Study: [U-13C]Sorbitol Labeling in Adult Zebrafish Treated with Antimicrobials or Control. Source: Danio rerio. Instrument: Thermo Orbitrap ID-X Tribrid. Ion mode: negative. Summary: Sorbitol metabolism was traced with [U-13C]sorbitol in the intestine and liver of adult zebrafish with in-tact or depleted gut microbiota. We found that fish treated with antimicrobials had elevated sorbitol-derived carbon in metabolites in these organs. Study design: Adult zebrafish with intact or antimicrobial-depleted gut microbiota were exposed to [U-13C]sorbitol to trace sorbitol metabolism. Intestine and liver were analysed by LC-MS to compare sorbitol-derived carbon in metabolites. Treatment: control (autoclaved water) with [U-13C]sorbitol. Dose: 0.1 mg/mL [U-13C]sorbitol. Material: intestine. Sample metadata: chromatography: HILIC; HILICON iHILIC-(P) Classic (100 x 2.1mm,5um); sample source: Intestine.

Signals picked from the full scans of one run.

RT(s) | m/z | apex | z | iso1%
294 | 267.068 | 1.3e4 | - | -
294 | 186.045 | 7.1e3 | 1 | 20
294 | 158.119 | 6.9e3 | - | -
294 | 210.090 | 6.4e3 | 1 | 20
295 | 165.077 | 5.6e3 | - | -
295 | 89.051 | 4.6e3 | - | -
295 | 92.034 | 4.5e3 | - | -
295 | 293.178 | 4.1e3 | - | -
296 | 119.036 | 1.4e5 | - | -
296 | 176.094 | 9.7e3 | - | -
297 | 288.159 | 4.0e3 | - | -
298 | 147.045 | 1.3e4 | - | -
298 | 160.063 | 8.0e3 | - | -
298 | 305.009 | 7.6e3 | 1 | 14
298 | 288.157 | 5.8e3 | - | -
298 | 228.995 | 5.4e3 | 1 | 17
299 | 254.016 | 1.3e5 | - | -
299 | 187.109 | 8.2e3 | - | -
299 | 369.068 | 6.5e3 | - | -
299 | 305.012 | 6.0e3 | 1 | 18
301 | 157.125 | 6.9e3 | - | -
301 | 127.004 | 1.1e5 | 1 | 2
301 | 221.093 | 9.3e3 | - | -
301 | 258.148 | 8.2e3 | - | -
302 | 221.095 | 5.7e3 | - | -
302 | 164.066 | 4.4e3 | - | -
302 | 73.030 | 4.2e4 | - | -
302 | 182.990 | 1.4e4 | - | -
302 | 258.146 | 1.3e4 | - | -
302 | 178.044 | 5.0e3 | - | -
302 | 163.025 | 4.6e3 | - | -
304 | 246.075 | 6.1e3 | - | -
304 | 260.060 | 5.9e3 | - | -
304 | 160.062 | 1.2e5 | 1 | 1
304 | 147.046 | 6.4e4 | 1 | 5
304 | 226.077 | 5.1e3 | - | -
304 | 310.115 | 4.7e3 | - | -
304 | 255.019 | 4.0e3 | - | -
305 | 127.004 | 8.8e4 | 1 | 2
305 | 94.981 | 1.2e4 | - | -
305 | 101.025 | 4.7e3 | - | -
306 | 103.041 | 7.2e3 | - | -
306 | 332.118 | 5.0e3 | 1 | 27
306 | 280.106 | 4.6e3 | - | -
306 | 164.069 | 1.4e4 | - | -
306 | 255.235 | 9.4e3 | - | -
306 | 130.096 | 4.7e3 | - | -
306 | 133.051 | 4.6e3 | - | -
307 | 226.075 | 8.1e3 | - | -
307 | 99.009 | 5.3e3 | - | -
307 | 169.062 | 4.9e3 | - | -
308 | 164.074 | 3.2e4 | 1 | 10
308 | 116.072 | 4.0e3 | - | -
309 | 146.966 | 3.8e4 | - | -
309 | 256.060 | 2.3e4 | - | -
309 | 199.040 | 7.4e3 | - | -
309 | 258.056 | 6.1e3 | - | -
309 | 212.090 | 1.1e4 | - | -
310 | 125.900 | 1.1e4 | - | -
310 | 258.058 | 5.2e3 | - | -
310 | 100.040 | 4.2e3 | - | -
310 | 99.009 | 4.0e3 | - | -
311 | 151.040 | 2.1e4 | - | -
311 | 304.151 | 7.8e3 | - | -
311 | 212.092 | 6.1e3 | - | -
311 | 280.104 | 1.4e4 | - | -
311 | 235.076 | 4.8e3 | - | -
312 | 114.937 | 4.3e3 | - | -
313 | 220.083 | 1.1e4 | 1 | 11
313 | 345.178 | 4.7e3 | 1 | 15
313 | 127.004 | 4.2e3 | - | -
314 | 154.051 | 1.2e4 | - | -
314 | 216.051 | 7.2e3 | - | -
314 | 78.959 | 5.7e3 | - | -
314 | 141.020 | 5.6e3 | - | -
314 | 125.001 | 4.9e3 | - | -
314 | 420.128 | 7.6e3 | 1 | 21
314 | 269.067 | 6.6e3 | 1 | 21
314 | 391.065 | 5.8e3 | - | -
314 | 399.083 | 5.6e3 | - | -
314 | 269.069 | 4.8e3 | 1 | 29
315 | 221.093 | 7.3e3 | - | -
315 | 284.015 | 5.1e3 | - | -
316 | 281.041 | 4.0e3 | - | -
317 | 187.109 | 3.1e4 | 1 | 6
317 | 248.975 | 4.6e3 | - | -
317 | 134.866 | 4.3e3 | - | -
317 | 201.025 | 4.3e3 | - | -
317 | 203.103 | 1.1e4 | 1 | 10
318 | 217.003 | 2.4e4 | 1 | 6
318 | 238.075 | 4.9e3 | - | -
318 | 152.002 | 2.6e4 | - | -
318 | 125.900 | 1.5e4 | - | -
318 | 221.095 | 4.7e3 | - | -
319 | 131.091 | 1.2e5 | 1 | 1
319 | 120.038 | 2.0e4 | - | -
319 | 285.094 | 1.1e4 | 1 | 10
319 | 222.098 | 6.2e3 | - | -
319 | 118.993 | 4.7e3 | - | -
320 | 217.083 | 9.5e3 | - | -
320 | 130.085 | 9.3e3 | - | -
320 | 89.026 | 6.2e3 | - | -
320 | 320.117 | 4.3e3 | - | -
320 | 103.040 | 6.1e4 | - | -
321 | 353.163 | 1.9e4 | 2 | 33
321 | 139.051 | 8.6e3 | - | -
321 | 346.133 | 6.6e3 | 1 | 22
321 | 203.105 | 4.5e3 | - | -
321 | 308.118 | 1.2e4 | 1 | 17
321 | 116.035 | 1.1e4 | - | -
321 | 171.070 | 6.6e3 | - | -
321 | 707.333 | 5.6e3 | 1 | 40
321 | 663.214 | 4.1e3 | - | -
322 | 189.077 | 1.9e4 | 1 | 7
322 | 189.078 | 6.9e3 | 1 | 19
323 | 127.077 | 1.1e5 | 1 | 3
323 | 119.037 | 9.2e3 | - | -
323 | 173.093 | 4.1e3 | - | -
323 | 127.077 | 1.2e5 | 1 | 3
323 | 145.014 | 8.4e3 | - | -
323 | 89.026 | 4.9e3 | - | -
323 | 243.123 | 4.6e3 | - | -
323 | 193.017 | 4.2e3 | - | -
324 | 125.900 | 1.3e4 | - | -
324 | 217.005 | 5.4e3 | - | -
324 | 129.020 | 2.4e4 | 1 | 4
325 | 318.102 | 6.5e3 | 1 | 22
325 | 199.097 | 6.3e3 | 1 | 21
325 | 131.084 | 4.2e3 | - | -
326 | 128.036 | 1.5e5 | - | -
326 | 191.020 | 5.2e4 | 1 | 4
326 | 306.102 | 1.1e4 | 1 | 11
326 | 120.038 | 1.1e4 | - | -
326 | 226.075 | 5.6e3 | - | -
327 | 145.051 | 1.3e4 | - | -
327 | 209.969 | 6.7e3 | - | -
327 | 180.052 | 5.8e3 | - | -
327 | 157.125 | 5.0e3 | - | -
327 | 119.037 | 8.4e3 | - | -
327 | 163.061 | 4.6e3 | - | -
328 | 346.082 | 7.8e3 | - | -
328 | 317.018 | 7.5e3 | - | -
328 | 162.984 | 5.1e3 | - | -
329 | 302.100 | 2.2e4 | 1 | 10
329 | 255.985 | 8.8e3 | 1 | 19
329 | 101.025 | 4.4e3 | - | -
329 | 131.091 | 1.0e5 | - | -
329 | 126.987 | 2.9e4 | - | -
329 | 124.988 | 6.0e3 | - | -
329 | 243.081 | 5.8e3 | - | -
330 | 79.957 | 1.2e4 | - | -
331 | 150.043 | 1.2e5 | 1 | 3
331 | 247.093 | 1.0e4 | 1 | 13
331 | 231.124 | 4.3e3 | - | -
331 | 101.061 | 4.1e3 | - | -
331 | 181.036 | 7.6e3 | - | -
331 | 126.020 | 4.5e3 | - | -
332 | 114.936 | 1.1e4 | - | -
332 | 117.019 | 1.1e4 | - | -
333 | 328.045 | 1.3e4 | 1 | 13
333 | 124.994 | 8.7e3 | - | -
334 | 144.030 | 1.0e4 | - | -
334 | 87.009 | 4.1e3 | - | -
334 | 147.030 | 8.0e3 | - | -
335 | 306.102 | 2.4e4 | 1 | 11
336 | 180.030 | 6.6e3 | - | -
337 | 187.098 | 7.0e4 | - | -
337 | 153.030 | 1.1e4 | - | -
337 | 133.015 | 6.8e3 | - | -
337 | 181.037 | 5.4e3 | - | -
337 | 121.031 | 5.7e4 | - | -
337 | 114.936 | 1.5e4 | - | -
337 | 141.020 | 5.9e3 | - | -
337 | 99.009 | 4.2e3 | - | -
338 | 94.981 | 6.5e4 | - | -
338 | 96.970 | 1.3e4 | - | -
338 | 322.115 | 1.0e5 | 1 | 7
340 | 102.056 | 7.2e4 | 1 | 2
340 | 270.101 | 1.6e4 | - | -
340 | 105.017 | 5.9e3 | - | -
340 | 101.025 | 5.6e3 | - | -
340 | 143.108 | 5.2e3 | - | -
340 | 256.236 | 5.0e3 | - | -
341 | 187.109 | 4.2e4 | - | -
341 | 151.061 | 3.5e4 | 1 | 4
341 | 120.035 | 7.9e3 | - | -
341 | 293.176 | 1.3e4 | - | -
342 | 146.046 | 7.1e4 | - | -
342 | 128.035 | 5.0e4 | - | -
342 | 75.009 | 2.3e4 | - | -
343 | 189.041 | 8.5e4 | 1 | 2
344 | 202.120 | 1.9e4 | 1 | 10
344 | 243.009 | 6.7e3 | - | -
344 | 120.038 | 2.2e4 | - | -
344 | 125.900 | 2.1e4 | - | -
345 | 182.989 | 1.1e5 | 1 | 1
345 | 123.902 | 6.2e4 | - | -
346 | 221.093 | 4.8e3 | - | -
347 | 73.030 | 4.9e4 | - | -
347 | 255.233 | 3.7e4 | - | -
